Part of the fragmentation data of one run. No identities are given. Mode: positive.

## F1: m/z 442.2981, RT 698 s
184.106 | 45
226.949 | 38
259.109 | 50
268.960 | 41
295.339 | 38
311.173 | 40
315.149 | 46
351.195 | 41
371.233 | 42
371.951 | 43
390.701 | 39
395.262 | 42
397.287 | 43
399.250 | 100
403.267 | 45
406.218 | 58
439.231 | 39
439.511 | 51
440.265 | 40
440.503 | 29
442.295 | 85

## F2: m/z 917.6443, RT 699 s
150.091 | 9
158.960 | 16
226.003 | 9
226.950 | 16
227.206 | 10
231.140 | 9
242.930 | 10
255.124 | 10
255.235 | 9
256.238 | 9
256.962 | 14
257.097 | 34
259.168 | 9
261.132 | 13
277.922 | 9
296.991 | 12
430.911 | 9
445.090 | 9
492.220 | 10
521.271 | 10
537.226 | 13
553.222 | 10
565.986 | 9
566.879 | 9
584.390 | 11
606.889 | 9
608.252 | 10
613.255 | 12
634.864 | 14
645.253 | 9
677.295 | 10
681.746 | 9
772.408 | 10
825.529 | 9
914.571 | 9
917.649 | 100

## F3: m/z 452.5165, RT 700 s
141.127 | 6
188.986 | 7
203.902 | 5
212.027 | 6
216.924 | 5
226.255 | 5
228.269 | 6
256.305 | 5
303.138 | 5
314.978 | 5
393.208 | 7
408.828 | 5
413.258 | 4
420.259 | 6
421.717 | 6
427.248 | 6
450.285 | 5
452.518 | 100

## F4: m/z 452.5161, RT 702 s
233.004 | 4
242.283 | 8
243.280 | 4
283.088 | 4
315.158 | 4
385.242 | 4
393.217 | 4
402.139 | 4
419.239 | 5
448.153 | 4
449.202 | 4
449.295 | 4
452.518 | 100

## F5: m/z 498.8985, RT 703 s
90.978 | 14
106.949 | 6
129.995 | 6
158.015 | 7
158.965 | 35
159.972 | 7
193.046 | 6
226.896 | 6
226.952 | 100
227.957 | 10
230.931 | 7
252.875 | 6
265.967 | 8
280.866 | 6
292.961 | 6
294.937 | 18
319.141 | 8
319.205 | 6
330.117 | 6
333.110 | 5
359.204 | 6
360.919 | 5
362.927 | 38
365.349 | 5
415.242 | 7
427.194 | 5
433.200 | 6
455.306 | 11
463.294 | 6
463.766 | 6
485.377 | 6
495.561 | 12
496.568 | 8
497.195 | 6
497.237 | 6
497.279 | 9

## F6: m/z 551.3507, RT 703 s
92.871 | 8
129.988 | 7
149.090 | 7
184.104 | 18
188.101 | 10
223.140 | 9
254.284 | 7
256.266 | 11
277.106 | 7
287.148 | 7
289.124 | 6
295.874 | 7
296.293 | 8
364.911 | 6
381.093 | 7
397.740 | 6
425.205 | 7
427.198 | 6
464.211 | 8
464.516 | 12
465.533 | 7
469.333 | 9
481.267 | 27
482.259 | 10
486.294 | 6
506.540 | 9
507.464 | 9
508.464 | 9
508.542 | 85
509.547 | 23
510.563 | 9
520.317 | 9
530.527 | 8
549.568 | 8
549.623 | 8
551.349 | 100

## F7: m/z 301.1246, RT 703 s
162.994 | 7
184.888 | 11
210.055 | 6
231.103 | 8
232.971 | 7
252.875 | 8
255.089 | 6
255.283 | 8
283.175 | 8
288.018 | 8
299.098 | 5
299.180 | 9
299.223 | 8
301.125 | 100

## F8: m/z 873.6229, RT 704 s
122.095 | 3
200.959 | 3
218.918 | 3
226.952 | 19
227.956 | 5
265.962 | 4
291.236 | 3
319.216 | 3
362.919 | 4
430.917 | 9
431.923 | 3
447.357 | 3
455.288 | 3
469.926 | 4
469.975 | 3
470.938 | 4
485.281 | 3
498.905 | 6
526.966 | 3
539.966 | 3
566.885 | 12
634.887 | 7
673.877 | 4
674.899 | 4
697.520 | 3
702.863 | 4
704.882 | 3
714.734 | 3
741.881 | 5
741.938 | 3
770.872 | 3
837.915 | 3
842.790 | 3
871.633 | 4
871.688 | 6
873.627 | 100

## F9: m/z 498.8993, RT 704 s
90.982 | 6
124.122 | 6
129.983 | 8
158.962 | 24
158.984 | 6
195.073 | 7
209.035 | 6
226.952 | 100
227.957 | 13
228.955 | 5
265.966 | 6
269.137 | 7
273.052 | 5
275.114 | 5
295.970 | 5
296.991 | 5
320.859 | 7
333.107 | 5
354.111 | 6
362.924 | 29
363.927 | 6
388.789 | 7
388.845 | 5
411.273 | 6
427.182 | 6
430.919 | 10
431.931 | 8
455.318 | 6
456.323 | 12
466.478 | 6
495.558 | 6
496.238 | 7
496.333 | 7
496.561 | 5
497.257 | 10
497.319 | 7

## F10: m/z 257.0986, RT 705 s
189.083 | 8
255.119 | 8
257.100 | 100

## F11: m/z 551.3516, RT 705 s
155.064 | 7
209.038 | 7
217.122 | 7
224.191 | 7
226.949 | 7
230.934 | 7
240.263 | 7
274.307 | 7
282.319 | 8
282.951 | 7
284.300 | 7
299.104 | 7
349.118 | 8
349.148 | 7
355.277 | 9
361.142 | 6
437.219 | 7
457.955 | 8
464.507 | 7
469.203 | 7
481.257 | 18
482.263 | 19
503.252 | 8
507.352 | 7
508.544 | 79
509.551 | 25
510.324 | 7
510.555 | 10
529.034 | 7
540.896 | 7
548.327 | 7
548.472 | 10
548.570 | 8
548.849 | 8
549.382 | 8
551.354 | 100

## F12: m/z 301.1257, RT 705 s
156.079 | 5
184.891 | 6
231.082 | 5
231.133 | 7
243.116 | 6
252.885 | 4
299.124 | 6
299.151 | 8
299.218 | 5
301.126 | 100

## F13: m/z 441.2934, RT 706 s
126.972 | 9
158.962 | 8
226.851 | 8
273.066 | 12
275.110 | 11
281.877 | 9
284.815 | 8
285.292 | 8
304.973 | 9
342.865 | 11
369.163 | 8
393.323 | 8
423.979 | 12
438.239 | 25
438.280 | 11
438.448 | 9
438.506 | 22
439.260 | 5
439.331 | 9
439.504 | 9
441.298 | 100

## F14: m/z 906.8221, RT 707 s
90.976 | 9
158.963 | 20
174.937 | 9
226.950 | 100
227.953 | 15
265.963 | 9
273.214 | 9
294.946 | 20
325.078 | 10
344.227 | 9
353.075 | 8
359.857 | 8
362.928 | 17
364.022 | 10
396.418 | 9
430.909 | 23
459.250 | 10
469.341 | 10
469.928 | 15
485.255 | 9
493.258 | 10
498.898 | 19
566.897 | 20
566.951 | 10
575.253 | 13
576.263 | 15
634.875 | 19
661.296 | 10
662.297 | 13
702.857 | 19
770.851 | 16
771.847 | 11
837.479 | 9
837.549 | 9
903.560 | 36
904.571 | 18

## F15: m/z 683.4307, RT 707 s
135.000 | 5
136.112 | 4
158.092 | 5
158.969 | 5
177.152 | 6
226.949 | 10
244.128 | 5
252.967 | 5
263.114 | 6
265.958 | 5
274.132 | 5
286.073 | 5
302.144 | 5
307.282 | 5
318.168 | 6
379.905 | 4
388.860 | 5
389.327 | 5
410.200 | 5
419.247 | 4
430.132 | 5
437.173 | 5
439.213 | 4
449.320 | 5
474.954 | 5
546.939 | 5
557.321 | 5
595.858 | 4
598.358 | 4
613.294 | 5
614.333 | 7
646.453 | 6
664.475 | 6
681.371 | 4
681.720 | 5
683.431 | 100

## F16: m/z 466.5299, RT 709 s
126.166 | 9
141.129 | 10
158.969 | 6
177.105 | 7
188.112 | 6
226.948 | 5
242.283 | 11
243.290 | 8
252.878 | 7
254.282 | 6
265.965 | 22
287.144 | 7
315.224 | 6
327.108 | 6
358.756 | 6
377.198 | 6
383.162 | 8
399.202 | 8
406.785 | 7
417.191 | 6
419.292 | 7
427.272 | 9
434.746 | 7
449.232 | 9
462.771 | 10
463.261 | 5
463.303 | 9
463.775 | 26
464.224 | 6
464.311 | 20
464.514 | 14
464.778 | 7
466.533 | 100

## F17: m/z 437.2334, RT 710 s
129.990 | 5
184.891 | 5
186.216 | 4
235.032 | 4
279.164 | 4
299.052 | 5
300.969 | 5
301.173 | 5
320.862 | 14
349.241 | 4
371.177 | 5
374.262 | 4
387.225 | 5
395.228 | 4
396.422 | 5
402.262 | 4
406.220 | 5
430.813 | 4
434.206 | 10
434.290 | 5
434.435 | 4
435.199 | 8
437.236 | 100

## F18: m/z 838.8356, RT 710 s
129.988 | 8
137.017 | 12
158.964 | 16
173.073 | 9
226.951 | 100
227.958 | 10
265.968 | 11
291.206 | 8
303.200 | 10
349.163 | 9
362.926 | 35
370.158 | 8
401.931 | 7
430.916 | 17
431.909 | 10
438.952 | 8
441.290 | 9
465.215 | 11
512.849 | 11
537.916 | 9
564.306 | 9
566.888 | 40
608.483 | 9
613.511 | 9
634.878 | 17
638.422 | 9
673.958 | 10
702.861 | 28
704.925 | 11
742.887 | 8
770.828 | 16
770.884 | 18
771.487 | 27
805.528 | 8
835.459 | 10
838.837 | 8

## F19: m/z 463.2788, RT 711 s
127.035 | 19
127.149 | 20
139.077 | 19
158.965 | 31
201.106 | 17
226.949 | 75
240.078 | 17
242.282 | 15
282.028 | 15
294.940 | 35
327.033 | 15
357.148 | 17
369.224 | 15
378.208 | 15
379.091 | 16
393.214 | 54
399.250 | 18
415.263 | 19
443.291 | 15
454.291 | 24
460.224 | 20
460.299 | 18
460.441 | 17
460.770 | 17
461.161 | 13
461.416 | 15
463.284 | 100

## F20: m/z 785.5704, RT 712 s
122.095 | 6
150.130 | 3
226.949 | 4
241.994 | 2
243.956 | 3
259.158 | 2
265.953 | 3
271.004 | 3
275.019 | 3
294.930 | 3
313.291 | 2
359.880 | 2
362.925 | 4
415.197 | 3
461.044 | 3
461.249 | 2
508.195 | 3
566.866 | 3
578.766 | 3
584.872 | 2
613.334 | 3
614.355 | 3
615.352 | 2
651.894 | 2
716.849 | 2
737.700 | 3
781.245 | 3
781.528 | 3
781.818 | 2
782.639 | 3
783.182 | 4
783.371 | 3
783.416 | 3
783.604 | 2
783.845 | 3
785.576 | 100

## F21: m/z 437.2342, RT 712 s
134.998 | 7
141.127 | 7
167.037 | 7
184.885 | 7
185.888 | 6
226.950 | 6
252.891 | 6
262.172 | 8
265.969 | 7
283.236 | 7
301.175 | 11
302.151 | 6
365.166 | 6
369.167 | 7
376.275 | 7
434.292 | 6
435.212 | 5
435.253 | 9
435.284 | 6
437.236 | 100

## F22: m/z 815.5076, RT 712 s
93.013 | 9
135.005 | 16
149.134 | 9
158.965 | 12
226.953 | 13
239.893 | 9
292.195 | 8
294.107 | 7
313.929 | 7
341.206 | 7
341.287 | 8
368.143 | 8
425.230 | 8
429.389 | 10
437.186 | 8
452.503 | 7
464.263 | 8
469.921 | 8
516.878 | 9
537.920 | 11
566.885 | 9
588.488 | 7
633.288 | 9
677.865 | 7
683.426 | 9
687.366 | 8
727.465 | 9
745.646 | 7
747.435 | 7
749.553 | 9
772.287 | 10
772.862 | 8
792.864 | 10
812.622 | 8
813.538 | 13
815.509 | 100

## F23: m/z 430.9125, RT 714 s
150.023 | 4
158.962 | 16
180.030 | 5
187.065 | 5
197.974 | 5
209.035 | 6
226.951 | 100
227.955 | 12
227.991 | 6
228.952 | 6
252.894 | 5
255.156 | 7
273.049 | 5
294.933 | 5
301.066 | 5
315.161 | 6
346.153 | 5
362.929 | 14
365.113 | 5
383.221 | 5
389.177 | 5
397.228 | 5
415.250 | 4
415.295 | 6
428.232 | 6
428.311 | 11
429.169 | 5
429.251 | 8
429.315 | 26

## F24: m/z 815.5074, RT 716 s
72.971 | 10
132.984 | 9
133.083 | 9
135.005 | 9
158.969 | 11
177.052 | 11
221.076 | 10
226.952 | 19
226.980 | 10
293.203 | 9
308.295 | 10
387.232 | 10
391.198 | 8
401.931 | 18
430.919 | 22
454.825 | 9
472.900 | 8
498.908 | 18
500.890 | 8
523.589 | 9
549.236 | 8
607.693 | 8
613.343 | 9
634.873 | 11
675.892 | 8
677.072 | 9
717.765 | 9
751.528 | 13
799.456 | 11
811.555 | 14
811.652 | 12
812.447 | 8
812.610 | 9
813.435 | 11
813.484 | 16
815.510 | 100

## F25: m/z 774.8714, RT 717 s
108.082 | 10
158.964 | 25
160.971 | 12
172.955 | 10
226.954 | 49
227.955 | 9
233.177 | 11
263.104 | 9
296.182 | 9
301.224 | 13
362.925 | 20
371.108 | 10
396.182 | 9
430.915 | 26
447.912 | 11
463.328 | 9
466.530 | 8
469.921 | 9
489.807 | 10
498.900 | 9
513.318 | 10
634.881 | 9
637.385 | 14
641.100 | 10
670.207 | 11
702.887 | 9
729.844 | 10
736.473 | 9
771.481 | 100
771.575 | 9
771.659 | 10
771.854 | 10
772.482 | 31
772.616 | 11
772.849 | 15
774.873 | 41

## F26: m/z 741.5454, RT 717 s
158.964 | 5
172.111 | 2
183.096 | 3
200.954 | 2
216.929 | 2
221.923 | 2
226.952 | 6
229.201 | 2
231.103 | 2
265.962 | 7
336.918 | 2
336.943 | 2
337.060 | 2
353.655 | 3
355.018 | 2
402.937 | 2
430.917 | 4
431.905 | 2
437.190 | 3
447.910 | 3
469.927 | 9
469.971 | 3
473.312 | 2
508.949 | 3
510.229 | 2
566.889 | 3
605.886 | 2
605.929 | 3
606.943 | 3
608.901 | 2
632.857 | 2
685.420 | 2
703.879 | 2
719.403 | 2
739.778 | 2
741.548 | 100

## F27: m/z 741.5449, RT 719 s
106.949 | 6
129.987 | 7
158.963 | 8
175.032 | 6
197.077 | 5
226.951 | 14
229.005 | 5
233.196 | 5
243.029 | 6
265.968 | 6
285.175 | 6
321.974 | 5
331.196 | 5
362.928 | 5
364.930 | 5
383.233 | 5
401.940 | 5
402.941 | 10
404.909 | 5
410.197 | 5
430.706 | 7
443.228 | 5
469.927 | 16
471.923 | 7
539.897 | 5
540.924 | 5
569.314 | 5
607.914 | 6
609.358 | 7
673.411 | 5
673.514 | 5
737.497 | 8
738.503 | 5
738.954 | 6
739.440 | 5
741.547 | 100

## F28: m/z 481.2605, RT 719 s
189.019 | 5
209.049 | 5
226.948 | 5
233.132 | 6
233.968 | 5
248.251 | 6
255.288 | 7
259.280 | 5
260.949 | 6
265.963 | 6
273.095 | 6
279.074 | 5
287.158 | 5
297.046 | 5
309.120 | 6
367.116 | 6
391.226 | 7
395.141 | 6
411.230 | 8
411.746 | 6
417.065 | 5
423.270 | 5
437.240 | 5
441.289 | 18
441.355 | 7
442.301 | 10
448.001 | 5
464.520 | 6
476.756 | 6
478.326 | 6
478.527 | 5
478.784 | 6
479.346 | 5
479.411 | 7
479.485 | 8
481.262 | 100

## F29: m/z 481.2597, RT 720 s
158.961 | 5
206.095 | 6
208.940 | 5
217.125 | 7
226.959 | 7
248.131 | 6
254.283 | 9
255.292 | 5
258.281 | 5
267.158 | 6
282.315 | 5
284.305 | 6
303.144 | 6
348.973 | 5
349.772 | 5
354.160 | 5
393.145 | 6
414.253 | 6
441.295 | 30
442.301 | 8
446.767 | 8
464.522 | 8
477.403 | 6
478.525 | 6
479.247 | 5
479.319 | 6
479.530 | 6
479.741 | 6
481.261 | 100

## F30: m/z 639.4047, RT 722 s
169.080 | 6
175.006 | 7
184.110 | 6
197.972 | 6
201.075 | 6
214.112 | 7
216.085 | 6
226.954 | 11
227.953 | 12
255.236 | 6
256.952 | 6
259.046 | 6
261.132 | 6
265.965 | 14
283.264 | 7
284.295 | 6
302.182 | 8
307.268 | 6
311.356 | 5
320.911 | 6
337.155 | 6
339.029 | 6
362.929 | 5
367.074 | 6
395.192 | 6
430.925 | 10
436.961 | 5
437.157 | 7
492.600 | 5
500.921 | 6
513.079 | 7
569.312 | 11
570.312 | 10
600.312 | 7
637.348 | 7
639.407 | 100

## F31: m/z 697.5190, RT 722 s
158.872 | 3
158.965 | 4
162.041 | 3
197.977 | 3
209.043 | 3
218.933 | 3
226.951 | 13
243.948 | 4
256.959 | 3
293.135 | 3
301.131 | 4
320.854 | 3
365.181 | 3
373.024 | 5
388.844 | 3
397.177 | 4
399.954 | 3
430.910 | 3
482.283 | 3
498.906 | 7
520.395 | 5
534.813 | 3
564.841 | 4
566.890 | 3
575.557 | 3
597.307 | 3
599.835 | 3
625.344 | 4
678.687 | 3
692.960 | 3
693.914 | 3
694.482 | 5
694.879 | 4
695.474 | 3
695.569 | 8
697.522 | 100

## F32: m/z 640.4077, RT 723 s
129.990 | 11
171.068 | 11
230.992 | 10
242.924 | 9
243.082 | 11
251.094 | 11
253.227 | 14
255.240 | 11
257.144 | 9
281.287 | 10
282.312 | 11
283.276 | 12
287.148 | 10
303.176 | 10
311.294 | 9
320.138 | 10
363.249 | 11
384.106 | 11
439.211 | 11
471.928 | 9
495.254 | 11
508.923 | 9
546.307 | 9
548.631 | 11
569.311 | 18
570.328 | 9
572.297 | 10
574.394 | 9
575.381 | 10
606.899 | 11
637.066 | 18
637.659 | 11
637.905 | 10
638.422 | 10
638.687 | 15
640.410 | 100

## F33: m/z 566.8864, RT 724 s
90.984 | 7
109.102 | 6
122.097 | 6
158.963 | 25
164.005 | 7
226.952 | 100
227.955 | 9
265.959 | 12
282.278 | 12
282.311 | 8
283.323 | 7
284.296 | 6
294.332 | 6
294.939 | 29
294.977 | 6
295.952 | 6
312.323 | 6
362.927 | 92
363.925 | 6
365.063 | 6
389.288 | 6
405.177 | 6
428.289 | 7
430.915 | 65
431.921 | 10
432.926 | 9
458.965 | 6
493.531 | 6
498.892 | 9
503.115 | 6
520.576 | 10
522.560 | 14
530.541 | 6
548.602 | 6
564.603 | 11
565.326 | 11

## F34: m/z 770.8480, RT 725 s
101.095 | 8
124.948 | 8
158.962 | 26
159.967 | 7
160.973 | 6
215.051 | 7
226.952 | 100
265.963 | 11
266.973 | 6
301.159 | 6
335.214 | 6
340.382 | 6
342.212 | 6
360.156 | 6
362.926 | 21
363.942 | 8
364.098 | 8
365.139 | 7
430.912 | 29
431.313 | 8
432.901 | 6
441.269 | 6
466.536 | 6
469.924 | 10
498.899 | 32
549.474 | 7
566.887 | 41
634.875 | 20
701.447 | 8
702.844 | 10
702.886 | 7
745.319 | 6
766.545 | 6
767.432 | 8
767.527 | 6
768.944 | 7

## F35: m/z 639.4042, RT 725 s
125.057 | 5
158.973 | 7
160.189 | 5
165.018 | 5
171.071 | 5
183.098 | 6
226.952 | 9
227.193 | 5
227.954 | 5
255.222 | 5
265.970 | 5
283.254 | 5
283.326 | 6
301.954 | 5
310.286 | 5
311.296 | 6
327.076 | 5
364.934 | 6
366.918 | 5
368.880 | 5
433.913 | 5
435.299 | 5
437.873 | 5
475.341 | 5
512.245 | 6
513.061 | 5
567.379 | 6
569.314 | 12
572.304 | 6
609.436 | 5
636.899 | 6
637.261 | 5
637.350 | 5
637.395 | 10
637.469 | 7
639.405 | 100

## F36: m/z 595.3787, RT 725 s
157.125 | 8
167.108 | 10
171.060 | 9
184.888 | 10
186.089 | 8
195.201 | 9
217.099 | 8
226.952 | 25
230.109 | 11
244.922 | 9
252.967 | 8
265.963 | 16
267.240 | 8
268.292 | 12
282.314 | 9
286.312 | 9
294.941 | 14
295.179 | 8
300.896 | 9
320.854 | 13
333.180 | 8
362.923 | 14
457.759 | 9
460.920 | 9
479.550 | 9
514.306 | 8
525.295 | 11
526.285 | 17
527.284 | 8
561.322 | 9
561.383 | 9
592.652 | 8
593.257 | 8
593.363 | 11
593.531 | 8
595.381 | 100

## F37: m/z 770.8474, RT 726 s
158.964 | 16
226.951 | 100
293.994 | 9
294.940 | 9
299.087 | 11
326.018 | 9
326.126 | 12
362.926 | 24
363.939 | 14
385.253 | 10
401.919 | 9
430.911 | 18
436.973 | 12
455.356 | 11
469.917 | 16
498.898 | 39
499.893 | 13
501.870 | 12
508.953 | 9
531.421 | 11
566.885 | 24
573.172 | 10
619.544 | 10
634.873 | 82
635.878 | 12
636.889 | 9
701.387 | 9
702.866 | 33
705.463 | 11
707.378 | 9
767.561 | 13
767.674 | 9
768.016 | 12
768.838 | 10
769.346 | 11
770.849 | 20

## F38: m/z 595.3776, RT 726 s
141.013 | 6
158.989 | 8
226.949 | 31
241.183 | 9
250.079 | 5
252.882 | 8
268.259 | 6
268.324 | 6
294.928 | 6
309.995 | 6
320.857 | 7
321.870 | 5
338.366 | 6
354.876 | 6
362.925 | 7
364.930 | 6
421.769 | 6
458.943 | 6
460.924 | 5
461.937 | 6
464.220 | 5
492.558 | 12
509.240 | 6
509.290 | 6
513.218 | 6
525.288 | 19
526.296 | 16
527.286 | 6
538.570 | 6
539.605 | 5
552.787 | 6
566.904 | 6
592.898 | 6
593.429 | 6
593.473 | 7
595.383 | 100

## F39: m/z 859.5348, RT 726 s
135.002 | 8
226.951 | 47
245.109 | 9
247.214 | 8
265.965 | 13
268.957 | 8
282.951 | 11
301.155 | 9
319.966 | 8
320.866 | 10
330.179 | 8
341.113 | 9
355.236 | 8
362.925 | 9
386.888 | 10
389.845 | 9
393.242 | 8
409.753 | 8
430.913 | 10
441.302 | 11
442.311 | 8
449.105 | 8
466.547 | 8
502.888 | 9
523.597 | 14
584.155 | 8
599.483 | 10
626.305 | 8
719.838 | 11
720.780 | 9
827.056 | 10
855.561 | 9
855.781 | 8
856.727 | 10
857.511 | 8
859.535 | 100

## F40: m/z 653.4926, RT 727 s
121.083 | 4
122.097 | 6
139.073 | 4
158.964 | 7
173.078 | 5
197.970 | 4
219.098 | 6
226.951 | 13
227.196 | 4
233.093 | 5
242.930 | 7
258.915 | 4
265.181 | 5
282.305 | 4
310.918 | 5
311.153 | 4
312.946 | 4
355.701 | 4
379.900 | 5
401.926 | 4
447.903 | 5
450.004 | 4
452.943 | 5
453.320 | 4
484.278 | 4
503.209 | 4
506.545 | 4
525.282 | 4
529.039 | 4
555.284 | 4
582.377 | 5
585.281 | 5
650.471 | 4
651.245 | 7
651.423 | 5
653.495 | 100

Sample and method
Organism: Cyanobacteria
Mass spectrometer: maXis
Preparation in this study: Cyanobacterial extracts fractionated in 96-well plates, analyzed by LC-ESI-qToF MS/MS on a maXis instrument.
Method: LC-ESI-qToF MS/MS, maXis
Title: Cyanobacteria
